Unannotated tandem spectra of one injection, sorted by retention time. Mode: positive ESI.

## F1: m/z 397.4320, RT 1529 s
│ Product m/z │ Rel. Int. │
│ 57.0807 │ 778 │
│ 57.0866 │ 436 │
│ 58.0764 │ 328 │
│ 58.0826 │ 159 │
│ 67.0643 │ 439 │
│ 69.0805 │ 59 │
│ 71.0974 │ 197 │
│ 81.0820 │ 999 │
│ 81.1043 │ 115 │
│ 83.9665 │ 162 │
│ 83.9741 │ 76 │
│ 85.1151 │ 448 │
│ 95.1008 │ 876 │
│ 95.1102 │ 206 │
│ 95.1216 │ 114 │
│ 95.1285 │ 49 │
│ 123.1315 │ 58 │
│ 149.9411 │ 70 │
│ 326.0368 │ 89 │
│ 344.0123 │ 165 │
│ 344.0251 │ 71 │
│ 353.8600 │ 148 │

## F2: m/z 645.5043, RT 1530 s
│ Product m/z │ Rel. Int. │
│ 139.0441 │ 152 │
│ 139.0519 │ 106 │
│ 207.1081 │ 188 │
│ 207.1171 │ 97 │
│ 247.1402 │ 156 │
│ 311.2751 │ 250 │
│ 313.2859 │ 209 │
│ 314.2862 │ 174 │
│ 333.2444 │ 155 │
│ 373.2405 │ 97 │
│ 375.2593 │ 144 │
│ 375.2766 │ 79 │
│ 390.3165 │ 96 │
│ 405.2706 │ 210 │
│ 461.3364 │ 120 │
│ 519.3731 │ 999 │
│ 519.4158 │ 132 │
│ 557.3898 │ 120 │
│ 558.2007 │ 94 │
│ 558.3571 │ 105 │
│ 599.4334 │ 322 │
│ 599.4611 │ 94 │

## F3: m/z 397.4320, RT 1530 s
│ Product m/z │ Rel. Int. │
│ 55.0613 │ 353 │
│ 55.0666 │ 180 │
│ 55.0752 │ 56 │
│ 57.0773 │ 999 │
│ 67.0631 │ 233 │
│ 67.0768 │ 45 │
│ 67.0858 │ 16 │
│ 71.0935 │ 860 │
│ 71.1021 │ 120 │
│ 81.0796 │ 210 │
│ 81.0974 │ 29 │
│ 95.0942 │ 489 │
│ 95.1127 │ 96 │
│ 95.1187 │ 27 │
│ 95.1250 │ 21 │
│ 102.9052 │ 50 │
│ 102.9176 │ 19 │
│ 209.2323 │ 48 │
│ 209.2435 │ 29 │
│ 329.1675 │ 23 │
│ 367.0186 │ 54 │
│ 367.0363 │ 28 │

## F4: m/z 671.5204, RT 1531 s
│ Product m/z │ Rel. Int. │
│ 209.1264 │ 730 │
│ 209.1409 │ 335 │
│ 247.1398 │ 915 │
│ 247.1553 │ 546 │
│ 287.1740 │ 349 │
│ 339.2987 │ 465 │
│ 339.3128 │ 276 │
│ 344.1798 │ 281 │
│ 374.0422 │ 288 │
│ 377.2740 │ 230 │
│ 391.2571 │ 310 │
│ 431.2906 │ 388 │
│ 433.3054 │ 225 │
│ 489.3664 │ 999 │
│ 489.3838 │ 550 │
│ 503.3800 │ 368 │
│ 543.3710 │ 902 │
│ 573.8254 │ 277 │
│ 585.4186 │ 877 │
│ 585.4355 │ 244 │
│ 625.4451 │ 501 │
│ 625.4613 │ 231 │

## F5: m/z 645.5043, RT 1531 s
│ Product m/z │ Rel. Int. │
│ 102.0668 │ 176 │
│ 151.0479 │ 469 │
│ 221.1246 │ 999 │
│ 221.1513 │ 175 │
│ 263.1340 │ 466 │
│ 263.1483 │ 216 │
│ 279.2372 │ 637 │
│ 279.2564 │ 217 │
│ 303.1668 │ 417 │
│ 303.1784 │ 264 │
│ 330.3519 │ 181 │
│ 392.2795 │ 170 │
│ 405.2678 │ 413 │
│ 519.3719 │ 750 │
│ 519.3935 │ 302 │
│ 557.3870 │ 493 │
│ 557.4058 │ 270 │
│ 559.4131 │ 235 │
│ 559.8876 │ 346 │
│ 599.4292 │ 579 │
│ 600.6646 │ 175 │
│ 645.5001 │ 177 │

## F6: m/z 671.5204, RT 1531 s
│ Product m/z │ Rel. Int. │
│ 55.0622 │ 487 │
│ 55.0752 │ 110 │
│ 69.0426 │ 240 │
│ 121.1105 │ 188 │
│ 138.0384 │ 710 │
│ 185.1295 │ 140 │
│ 187.9733 │ 142 │
│ 189.1361 │ 146 │
│ 205.1285 │ 143 │
│ 249.1186 │ 753 │
│ 263.1372 │ 238 │
│ 287.1714 │ 199 │
│ 295.1613 │ 196 │
│ 307.1678 │ 148 │
│ 333.2065 │ 145 │
│ 433.2990 │ 105 │
│ 534.2032 │ 166 │
│ 545.3947 │ 104 │
│ 555.4100 │ 107 │
│ 585.4174 │ 753 │
│ 625.4481 │ 999 │
│ 653.3313 │ 269 │

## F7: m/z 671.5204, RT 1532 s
│ Product m/z │ Rel. Int. │
│ 55.0637 │ 991 │
│ 57.0434 │ 493 │
│ 83.0974 │ 302 │
│ 93.0844 │ 838 │
│ 138.0453 │ 375 │
│ 247.1520 │ 808 │
│ 247.1624 │ 249 │
│ 249.1294 │ 320 │
│ 287.1859 │ 381 │
│ 291.1105 │ 225 │
│ 303.1805 │ 258 │
│ 321.1882 │ 229 │
│ 339.3515 │ 386 │
│ 361.2237 │ 598 │
│ 433.3127 │ 625 │
│ 433.3222 │ 515 │
│ 485.3289 │ 316 │
│ 515.3985 │ 314 │
│ 529.4244 │ 421 │
│ 545.4146 │ 241 │
│ 585.4495 │ 999 │
│ 625.4797 │ 675 │

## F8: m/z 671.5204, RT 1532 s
│ Product m/z │ Rel. Int. │
│ 153.0618 │ 587 │
│ 223.1411 │ 903 │
│ 223.1516 │ 358 │
│ 247.1460 │ 424 │
│ 251.1889 │ 505 │
│ 263.1445 │ 437 │
│ 275.1679 │ 319 │
│ 315.1973 │ 325 │
│ 322.1792 │ 548 │
│ 322.1918 │ 377 │
│ 375.2188 │ 546 │
│ 389.2410 │ 999 │
│ 391.2202 │ 321 │
│ 489.3567 │ 605 │
│ 490.3602 │ 338 │
│ 543.4078 │ 333 │
│ 545.3902 │ 675 │
│ 585.4205 │ 659 │
│ 585.4362 │ 462 │
│ 625.4413 │ 843 │
│ 625.4523 │ 615 │
│ 626.4557 │ 309 │

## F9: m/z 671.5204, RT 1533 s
│ Product m/z │ Rel. Int. │
│ 199.1408 │ 241 │
│ 209.1269 │ 288 │
│ 247.1401 │ 286 │
│ 249.1192 │ 166 │
│ 303.1643 │ 207 │
│ 315.2045 │ 262 │
│ 339.2965 │ 325 │
│ 389.2350 │ 204 │
│ 475.3477 │ 156 │
│ 499.3476 │ 164 │
│ 545.3918 │ 733 │
│ 545.4191 │ 166 │
│ 557.4245 │ 187 │
│ 573.4225 │ 294 │
│ 573.4477 │ 180 │
│ 583.3987 │ 277 │
│ 585.4216 │ 999 │
│ 585.4407 │ 164 │
│ 591.2509 │ 202 │
│ 597.4620 │ 267 │
│ 625.4555 │ 919 │
│ 653.4816 │ 247 │

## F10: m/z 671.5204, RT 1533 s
│ Product m/z │ Rel. Int. │
│ 80.9570 │ 199 │
│ 80.9655 │ 99 │
│ 97.0354 │ 217 │
│ 97.0433 │ 115 │
│ 209.1292 │ 120 │
│ 225.0823 │ 90 │
│ 287.2614 │ 101 │
│ 288.1789 │ 138 │
│ 293.2254 │ 152 │
│ 335.1954 │ 128 │
│ 340.3152 │ 133 │
│ 343.1987 │ 115 │
│ 543.4081 │ 164 │
│ 545.3901 │ 895 │
│ 545.4354 │ 87 │
│ 585.4201 │ 311 │
│ 585.4420 │ 142 │
│ 625.4465 │ 999 │
│ 625.4645 │ 391 │
│ 625.4935 │ 149 │
│ 639.4296 │ 87 │
│ 671.5250 │ 148 │

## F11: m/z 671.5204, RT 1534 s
│ Product m/z │ Rel. Int. │
│ 123.0141 │ 323 │
│ 123.0235 │ 210 │
│ 143.1538 │ 580 │
│ 207.1094 │ 283 │
│ 237.1394 │ 197 │
│ 249.1211 │ 538 │
│ 281.1889 │ 290 │
│ 303.1677 │ 384 │
│ 339.3012 │ 467 │
│ 343.1925 │ 208 │
│ 433.3003 │ 465 │
│ 433.3167 │ 241 │
│ 489.3569 │ 317 │
│ 489.3703 │ 270 │
│ 543.3689 │ 219 │
│ 543.4100 │ 388 │
│ 545.3920 │ 925 │
│ 553.3544 │ 312 │
│ 585.4221 │ 999 │
│ 585.4466 │ 197 │
│ 586.4216 │ 232 │
│ 625.4525 │ 953 │

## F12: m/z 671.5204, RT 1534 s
│ Product m/z │ Rel. Int. │
│ 57.0449 │ 473 │
│ 69.0805 │ 274 │
│ 247.1504 │ 635 │
│ 247.1665 │ 302 │
│ 287.1829 │ 555 │
│ 289.1673 │ 249 │
│ 317.1987 │ 175 │
│ 321.1922 │ 420 │
│ 321.2077 │ 204 │
│ 333.2282 │ 318 │
│ 339.3129 │ 263 │
│ 359.2101 │ 155 │
│ 422.2910 │ 205 │
│ 543.4312 │ 158 │
│ 545.4178 │ 999 │
│ 545.4435 │ 364 │
│ 585.4434 │ 928 │
│ 585.4667 │ 211 │
│ 586.4446 │ 251 │
│ 603.4319 │ 145 │
│ 625.4798 │ 265 │
│ 626.5402 │ 217 │

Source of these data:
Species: Euphorbia pithyusa ssp. cupanii
MS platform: 6520 Quadrupole Time-of-Flight LC/MS
Preparation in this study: Extract of aerial parts and chromatographic fractions analysed by untargeted LC-MS/MS on an Agilent 6520 Q-TOF.
This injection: material: aerial parts
Study: Euphorbia pithyusa ssp. cupanii (plant) extract and fractions
